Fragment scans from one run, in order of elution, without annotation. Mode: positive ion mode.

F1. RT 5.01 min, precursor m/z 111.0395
(78.999 | 5),
(88.005 | 100),
(97.010 | 57),
(106.015 | 4)

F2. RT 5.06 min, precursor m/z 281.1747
(81.070 | 14),
(91.055 | 14),
(119.086 | 35),
(133.101 | 14),
(137.060 | 13),
(147.081 | 54),
(165.091 | 33),
(253.179 | 25),
(263.164 | 43),
(281.174 | 100)

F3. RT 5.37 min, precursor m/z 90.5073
(56.965 | 5),
(70.066 | 5),
(72.081 | 100),
(88.007 | 5)

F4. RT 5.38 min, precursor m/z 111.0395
(78.999 | 3),
(88.005 | 100),
(97.010 | 55),
(100.011 | 3),
(106.015 | 2)

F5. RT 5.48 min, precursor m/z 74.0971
(56.050 | 39),
(57.034 | 15),
(57.071 | 2),
(74.097 | 100)

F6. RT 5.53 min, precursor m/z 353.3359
(85.029 | 100),
(153.158 | 2),
(285.206 | 4),
(353.335 | 36)

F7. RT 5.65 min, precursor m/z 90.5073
(72.045 | 7),
(72.081 | 100)

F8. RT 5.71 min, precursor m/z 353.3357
(85.029 | 100),
(153.158 | 2),
(285.206 | 5),
(353.336 | 54)

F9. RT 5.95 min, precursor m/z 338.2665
(69.918 | 8),
(69.923 | 19),
(172.185 | 3),
(338.268 | 100)

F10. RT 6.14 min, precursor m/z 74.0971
(56.050 | 27),
(57.034 | 11),
(57.045 | 2),
(57.071 | 2),
(70.337 | 2),
(74.097 | 100)

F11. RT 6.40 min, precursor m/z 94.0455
(62.025 | 9),
(71.030 | 100),
(80.035 | 23),
(83.039 | 4),
(94.045 | 9)

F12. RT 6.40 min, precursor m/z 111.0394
(78.999 | 5),
(88.005 | 100),
(97.010 | 52),
(100.011 | 5)

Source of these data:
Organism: Mus musculus (infected with Trypanosoma cruzi)
Acquired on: Q Exactive
Study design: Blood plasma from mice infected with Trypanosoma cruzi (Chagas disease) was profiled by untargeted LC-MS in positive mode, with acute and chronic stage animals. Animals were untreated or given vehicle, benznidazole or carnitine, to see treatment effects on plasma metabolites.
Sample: treatment: carnitine; method: polar C18, positive mode, Q Exactive; latitude and longitude as deposited: 35.19 N, 97.44 W; material: blood plasma; health: acute Chagas disease; extract: methanol (100%)
Title: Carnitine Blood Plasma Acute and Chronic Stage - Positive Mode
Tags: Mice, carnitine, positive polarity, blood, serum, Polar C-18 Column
